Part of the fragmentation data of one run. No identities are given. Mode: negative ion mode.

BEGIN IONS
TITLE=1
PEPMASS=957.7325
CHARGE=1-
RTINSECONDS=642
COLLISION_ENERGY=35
138.943 9
143.997 12
197.853 14
208.227 13
314.033 14
337.237 15
484.790 15
569.162 13
628.495 12
636.938 15
777.540 15
779.540 38
821.582 18
911.646 100
END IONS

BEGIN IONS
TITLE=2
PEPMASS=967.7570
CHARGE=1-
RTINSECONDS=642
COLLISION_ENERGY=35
108.570 17
147.286 18
147.294 24
147.304 32
147.313 70
147.322 29
147.331 23
147.340 19
159.113 17
173.402 100
173.411 41
179.450 17
181.960 17
195.301 17
END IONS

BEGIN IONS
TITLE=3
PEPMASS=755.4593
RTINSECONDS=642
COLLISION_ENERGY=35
86.009 5
86.064 7
101.082 6
103.882 6
132.133 9
136.084 10
233.214 12
302.228 12
418.416 14
577.249 13
577.357 100
619.404 45
709.454 86
732.777 11
END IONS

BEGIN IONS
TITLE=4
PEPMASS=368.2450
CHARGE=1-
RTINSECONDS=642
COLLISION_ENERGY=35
93.097 43
173.175 40
224.076 51
229.148 37
243.892 40
268.065 47
296.096 62
315.946 37
324.090 100
END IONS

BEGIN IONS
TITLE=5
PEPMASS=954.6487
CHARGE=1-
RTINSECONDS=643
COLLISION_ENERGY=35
102.007 3
110.064 3
308.930 4
398.903 5
684.730 5
759.522 6
776.549 6
777.542 44
793.714 5
819.580 26
891.618 7
909.645 100
END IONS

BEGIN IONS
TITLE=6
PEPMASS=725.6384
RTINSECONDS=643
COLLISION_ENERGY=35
163.877 95
186.823 93
218.060 83
303.827 100
423.504 89
666.600 94
END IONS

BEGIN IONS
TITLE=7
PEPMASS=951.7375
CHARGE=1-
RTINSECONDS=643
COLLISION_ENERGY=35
131.911 65
142.078 59
271.276 79
336.797 89
394.116 87
446.974 85
618.321 100
END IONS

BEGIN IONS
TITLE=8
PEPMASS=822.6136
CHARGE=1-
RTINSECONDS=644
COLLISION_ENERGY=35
100.933 92
111.892 70
115.920 84
116.037 72
185.240 100
226.968 88
289.764 94
358.174 94
END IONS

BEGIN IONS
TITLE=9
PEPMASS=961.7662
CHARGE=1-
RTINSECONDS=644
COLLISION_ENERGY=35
130.122 74
133.935 64
136.183 65
141.024 60
151.132 67
162.147 72
173.876 82
201.783 78
217.210 71
295.811 89
297.771 81
318.073 82
585.575 91
868.786 100
END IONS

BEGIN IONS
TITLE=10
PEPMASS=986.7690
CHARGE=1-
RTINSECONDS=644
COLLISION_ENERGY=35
106.025 53
108.026 53
110.095 50
131.881 65
164.935 79
214.197 98
255.201 85
300.066 91
301.690 87
499.591 92
691.847 100
728.204 90
END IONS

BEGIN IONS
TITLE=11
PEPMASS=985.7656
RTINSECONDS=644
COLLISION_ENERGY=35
98.055 43
113.056 50
113.935 64
155.985 68
162.194 67
188.816 69
291.311 85
381.150 99
410.347 84
744.200 97
761.516 94
838.539 100
947.927 94
END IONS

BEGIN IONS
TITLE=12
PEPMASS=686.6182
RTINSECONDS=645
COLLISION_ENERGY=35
82.981 25
113.941 27
357.380 29
508.324 94
555.335 34
640.421 100
END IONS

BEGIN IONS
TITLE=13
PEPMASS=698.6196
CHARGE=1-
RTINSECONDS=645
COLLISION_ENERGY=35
113.873 91
171.100 81
174.156 86
180.052 86
245.177 100
END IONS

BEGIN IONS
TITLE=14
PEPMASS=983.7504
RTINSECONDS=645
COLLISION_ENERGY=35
137.060 64
139.993 61
172.943 93
329.996 88
339.811 77
356.932 90
359.272 100
394.391 96
423.724 87
439.462 98
508.438 82
909.957 96
END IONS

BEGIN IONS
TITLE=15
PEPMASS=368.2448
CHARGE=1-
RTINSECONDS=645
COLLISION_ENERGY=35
61.068 44
77.087 38
88.963 40
94.919 49
105.989 42
124.022 43
183.049 40
224.076 100
252.794 42
291.968 44
296.096 70
324.093 98
END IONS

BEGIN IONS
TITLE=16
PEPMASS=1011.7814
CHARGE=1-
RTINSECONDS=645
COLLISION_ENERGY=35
114.928 48
132.878 58
204.819 71
478.151 100
496.494 87
552.071 97
END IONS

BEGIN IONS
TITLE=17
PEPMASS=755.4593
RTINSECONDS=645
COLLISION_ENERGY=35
98.020 8
165.042 13
166.131 15
169.849 13
177.152 12
180.852 14
192.813 15
405.003 16
447.147 17
577.357 100
619.405 45
708.476 16
709.452 76
END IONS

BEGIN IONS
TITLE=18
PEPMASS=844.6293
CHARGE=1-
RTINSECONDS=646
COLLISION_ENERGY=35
90.109 30
104.920 45
164.926 67
198.831 61
207.876 56
512.966 100
627.516 95
787.293 68
END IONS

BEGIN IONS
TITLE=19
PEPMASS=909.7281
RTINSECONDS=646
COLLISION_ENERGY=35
94.077 36
104.919 47
189.099 61
198.792 60
217.916 64
229.286 69
351.728 79
511.196 95
529.676 84
544.513 81
655.324 80
683.424 92
849.596 89
852.586 100
END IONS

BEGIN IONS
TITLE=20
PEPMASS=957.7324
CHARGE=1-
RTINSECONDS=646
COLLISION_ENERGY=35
102.942 8
110.036 10
115.842 10
393.836 14
479.893 18
515.704 19
656.738 16
778.542 19
779.542 44
821.585 28
911.646 100
END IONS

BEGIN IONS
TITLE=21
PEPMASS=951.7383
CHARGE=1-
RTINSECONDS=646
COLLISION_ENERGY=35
104.853 64
108.999 54
147.187 62
209.865 88
348.846 82
532.068 84
590.777 91
595.406 87
746.996 79
855.878 100
END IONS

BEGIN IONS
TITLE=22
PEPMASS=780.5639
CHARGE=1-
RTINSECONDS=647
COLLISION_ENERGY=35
91.982 47
113.052 47
125.850 60
178.080 61
214.904 66
304.913 100
602.489 82
754.336 82
END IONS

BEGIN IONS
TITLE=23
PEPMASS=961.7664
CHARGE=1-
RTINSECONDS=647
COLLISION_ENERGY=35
153.064 61
192.083 74
217.980 64
245.241 68
623.700 73
639.865 72
690.299 100
817.780 80
884.428 91
END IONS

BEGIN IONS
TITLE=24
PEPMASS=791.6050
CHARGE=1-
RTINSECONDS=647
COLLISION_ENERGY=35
143.149 8
162.063 8
188.874 8
260.156 10
271.846 8
334.036 11
417.994 10
431.293 9
527.327 10
627.518 36
655.549 100
662.131 10
745.397 10
745.599 86
END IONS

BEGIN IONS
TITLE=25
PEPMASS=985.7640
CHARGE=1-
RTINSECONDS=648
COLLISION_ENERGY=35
104.871 47
117.132 42
134.025 46
287.098 58
367.075 57
407.253 60
442.336 66
530.575 56
767.508 67
899.580 79
939.635 100
943.801 71
END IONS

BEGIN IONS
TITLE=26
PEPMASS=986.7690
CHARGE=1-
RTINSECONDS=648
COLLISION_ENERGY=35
109.893 70
117.011 74
119.008 68
121.040 70
128.912 58
128.972 56
136.067 69
209.980 86
305.935 100
394.383 100
END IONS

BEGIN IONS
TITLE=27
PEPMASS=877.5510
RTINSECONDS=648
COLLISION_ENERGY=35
158.974 3
609.507 6
627.516 3
699.557 100
741.604 84
759.614 2
831.654 85
END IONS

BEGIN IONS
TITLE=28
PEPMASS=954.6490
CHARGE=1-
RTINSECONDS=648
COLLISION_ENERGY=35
124.062 3
133.902 4
140.045 3
171.222 4
188.873 4
250.202 6
313.732 5
407.867 5
423.409 5
687.481 8
777.545 37
819.579 20
891.633 9
909.646 100
END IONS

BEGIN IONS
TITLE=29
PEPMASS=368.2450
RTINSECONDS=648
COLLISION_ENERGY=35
86.044 24
199.044 34
224.075 36
255.319 25
261.330 23
296.097 40
324.092 100
END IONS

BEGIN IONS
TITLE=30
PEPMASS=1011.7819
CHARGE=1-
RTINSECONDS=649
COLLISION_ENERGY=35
99.094 41
105.886 53
122.166 62
126.944 63
180.135 73
354.823 90
391.131 94
564.596 83
648.888 100
END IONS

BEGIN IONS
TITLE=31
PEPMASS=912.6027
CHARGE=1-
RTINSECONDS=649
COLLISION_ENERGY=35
98.009 3
180.206 4
192.042 4
204.048 4
222.843 4
329.324 5
337.955 4
452.469 4
759.521 9
776.546 26
832.873 5
848.573 5
866.596 100
END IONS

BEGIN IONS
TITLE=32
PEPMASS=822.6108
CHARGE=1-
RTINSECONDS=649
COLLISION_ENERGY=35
91.956 42
113.019 54
144.103 75
354.729 100
409.474 100
570.564 94
END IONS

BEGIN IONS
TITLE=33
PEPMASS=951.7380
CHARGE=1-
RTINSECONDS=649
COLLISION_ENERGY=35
128.962 59
136.907 73
200.777 88
235.954 82
245.023 84
354.325 87
718.038 100
END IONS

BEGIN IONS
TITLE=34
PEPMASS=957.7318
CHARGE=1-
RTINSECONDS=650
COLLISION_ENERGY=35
123.043 17
157.894 18
199.058 21
237.932 20
242.745 23
297.291 21
383.675 23
492.177 24
717.893 25
735.991 20
779.547 33
821.580 45
911.646 100
937.774 23
END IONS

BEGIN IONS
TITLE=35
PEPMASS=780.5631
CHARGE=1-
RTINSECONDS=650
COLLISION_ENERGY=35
109.087 32
109.984 37
116.985 51
120.840 46
132.961 47
133.988 50
159.070 55
161.023 59
220.935 63
297.843 69
346.314 65
525.450 73
577.280 82
734.705 100
END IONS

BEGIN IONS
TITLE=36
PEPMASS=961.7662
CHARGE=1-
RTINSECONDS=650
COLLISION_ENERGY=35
104.860 41
104.865 50
110.907 49
118.029 50
124.912 50
143.991 59
152.954 65
345.105 81
446.541 76
502.023 75
598.846 80
726.574 87
765.653 79
956.099 100
END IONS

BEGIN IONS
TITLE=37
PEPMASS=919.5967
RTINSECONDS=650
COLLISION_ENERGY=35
100.933 4
158.974 3
609.507 5
741.604 100
741.679 3
873.699 45
END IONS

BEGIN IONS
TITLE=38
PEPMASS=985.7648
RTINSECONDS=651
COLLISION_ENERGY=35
97.930 34
111.843 47
126.915 42
149.812 49
186.827 60
251.956 61
303.015 63
491.429 73
515.155 100
849.574 98
939.641 87
END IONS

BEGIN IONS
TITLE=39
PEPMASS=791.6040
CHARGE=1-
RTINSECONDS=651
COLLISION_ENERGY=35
94.046 4
96.026 4
106.951 5
126.942 5
134.982 6
180.028 7
360.181 8
449.386 8
475.939 8
627.518 34
629.103 8
655.549 100
655.606 7
745.600 63
END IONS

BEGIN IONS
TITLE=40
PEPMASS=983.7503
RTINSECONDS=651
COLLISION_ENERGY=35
134.924 49
142.871 44
188.234 60
214.198 67
221.997 56
222.925 57
277.216 62
937.673 100
END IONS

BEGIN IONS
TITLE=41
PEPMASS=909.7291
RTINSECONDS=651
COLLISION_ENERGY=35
100.025 53
104.882 48
155.914 72
216.144 70
309.911 82
322.086 85
365.451 82
395.322 81
426.940 96
440.335 82
495.126 83
597.299 80
779.382 100
END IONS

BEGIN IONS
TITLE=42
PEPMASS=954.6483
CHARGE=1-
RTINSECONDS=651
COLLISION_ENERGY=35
119.961 3
153.017 3
204.830 3
210.915 4
351.952 4
427.894 4
460.118 4
628.504 4
725.145 4
777.542 35
819.582 21
849.568 5
891.633 6
909.646 100
END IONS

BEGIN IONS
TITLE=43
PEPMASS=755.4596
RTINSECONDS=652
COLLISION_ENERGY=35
85.959 8
97.979 10
100.933 10
139.950 15
171.950 15
183.005 12
242.026 16
462.436 19
577.358 100
619.403 40
709.453 88
END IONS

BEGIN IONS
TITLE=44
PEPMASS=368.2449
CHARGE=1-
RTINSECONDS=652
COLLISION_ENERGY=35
100.990 24
224.076 59
268.066 30
296.096 36
324.091 100
END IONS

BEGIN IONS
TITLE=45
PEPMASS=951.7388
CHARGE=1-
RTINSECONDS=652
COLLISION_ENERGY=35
103.012 47
104.847 59
113.975 52
121.883 60
122.940 59
150.120 60
195.904 74
211.945 79
392.388 84
582.853 95
707.535 100
END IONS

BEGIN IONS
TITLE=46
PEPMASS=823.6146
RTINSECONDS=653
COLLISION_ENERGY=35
147.179 6
201.252 7
233.980 7
242.156 8
320.802 7
334.089 7
582.448 8
670.310 7
679.669 9
680.848 7
683.625 7
687.481 8
759.522 11
777.534 100
END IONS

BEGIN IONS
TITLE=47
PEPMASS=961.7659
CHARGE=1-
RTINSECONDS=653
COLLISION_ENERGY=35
101.110 46
164.838 75
171.814 75
188.968 92
511.053 90
610.492 87
671.180 100
758.440 98
END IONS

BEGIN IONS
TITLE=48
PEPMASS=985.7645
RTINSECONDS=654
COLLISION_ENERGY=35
127.060 46
135.869 49
139.131 46
149.946 45
166.898 51
216.800 69
230.052 58
329.767 67
392.911 64
433.956 62
482.131 65
675.193 73
764.368 82
939.643 100
END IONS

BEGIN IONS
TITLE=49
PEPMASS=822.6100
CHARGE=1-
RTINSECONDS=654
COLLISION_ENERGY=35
109.904 60
122.104 61
131.024 65
164.822 86
210.906 89
214.186 79
231.833 84
246.308 92
328.269 94
350.980 89
371.228 100
402.083 86
END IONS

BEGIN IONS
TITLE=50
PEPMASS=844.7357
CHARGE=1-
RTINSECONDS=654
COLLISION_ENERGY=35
91.890 17
114.085 23
115.044 20
116.132 22
129.981 22
137.037 26
190.792 30
194.082 25
223.085 34
224.776 29
279.231 100
281.247 54
282.975 34
705.630 32
END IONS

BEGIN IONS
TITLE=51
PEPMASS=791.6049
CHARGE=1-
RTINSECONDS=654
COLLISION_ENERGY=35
132.998 5
139.995 5
151.081 6
200.093 7
407.156 7
408.254 8
411.304 7
531.437 8
627.518 37
655.549 100
691.456 8
745.600 55
END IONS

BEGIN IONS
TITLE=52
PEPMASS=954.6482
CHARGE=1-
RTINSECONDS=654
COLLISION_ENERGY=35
112.137 5
115.145 5
125.969 6
140.027 6
147.192 6
148.990 5
313.274 7
392.226 7
777.544 10
778.542 25
797.397 8
820.581 13
910.646 100
END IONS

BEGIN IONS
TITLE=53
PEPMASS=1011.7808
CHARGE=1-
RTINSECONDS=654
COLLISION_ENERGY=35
99.116 39
109.986 45
112.040 52
120.963 52
141.014 56
226.774 71
291.031 78
294.724 73
305.953 78
538.174 100
809.479 84
960.008 96
END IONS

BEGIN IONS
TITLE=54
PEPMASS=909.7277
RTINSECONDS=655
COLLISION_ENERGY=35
129.165 59
133.141 50
195.859 60
216.928 70
250.053 71
252.845 66
278.801 63
366.905 76
413.847 68
493.705 69
502.998 68
613.915 71
661.191 84
779.300 100
END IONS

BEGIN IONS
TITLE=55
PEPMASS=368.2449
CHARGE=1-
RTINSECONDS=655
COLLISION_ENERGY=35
62.890 35
104.858 41
139.127 34
173.134 33
324.092 100
END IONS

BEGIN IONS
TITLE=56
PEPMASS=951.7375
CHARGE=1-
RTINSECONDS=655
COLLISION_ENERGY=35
101.924 61
131.173 64
137.990 65
301.829 89
411.779 82
503.367 77
741.507 100
830.222 96
END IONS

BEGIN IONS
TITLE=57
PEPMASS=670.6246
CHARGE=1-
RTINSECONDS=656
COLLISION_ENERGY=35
88.074 74
107.910 76
112.850 100
199.054 91
225.147 75
230.904 77
264.999 85
292.080 92
END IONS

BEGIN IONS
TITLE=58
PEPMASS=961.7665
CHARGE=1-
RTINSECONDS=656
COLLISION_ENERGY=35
104.894 50
137.080 76
142.841 71
159.825 65
168.142 75
214.768 85
322.872 92
391.002 93
812.421 100
END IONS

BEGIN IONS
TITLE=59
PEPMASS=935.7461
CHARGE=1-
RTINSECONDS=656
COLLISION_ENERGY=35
101.025 51
102.092 52
129.162 65
141.850 70
416.238 98
463.095 90
665.749 89
772.020 100
END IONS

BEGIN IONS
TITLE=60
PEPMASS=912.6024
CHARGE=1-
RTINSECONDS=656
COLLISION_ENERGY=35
107.984 3
126.908 2
216.890 4
221.978 4
294.274 4
295.118 4
301.784 4
329.377 4
604.176 4
759.522 6
776.547 21
866.596 100
END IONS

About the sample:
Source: Homo sapiens
MS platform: Obitrap ID-X Tribrid
Method: HILIC, negative ESI, metabolomics
Material: tibial bone
Clinical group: deceased body donor
Decomposition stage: Fresh
Time: 2-10 days (fresh, pre-placement)
Data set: The “ForensOMICS” approach to forensic post-mortem interval estimation: combining metabolomics, lipidomics and proteomics for the analysis human skeletal remains
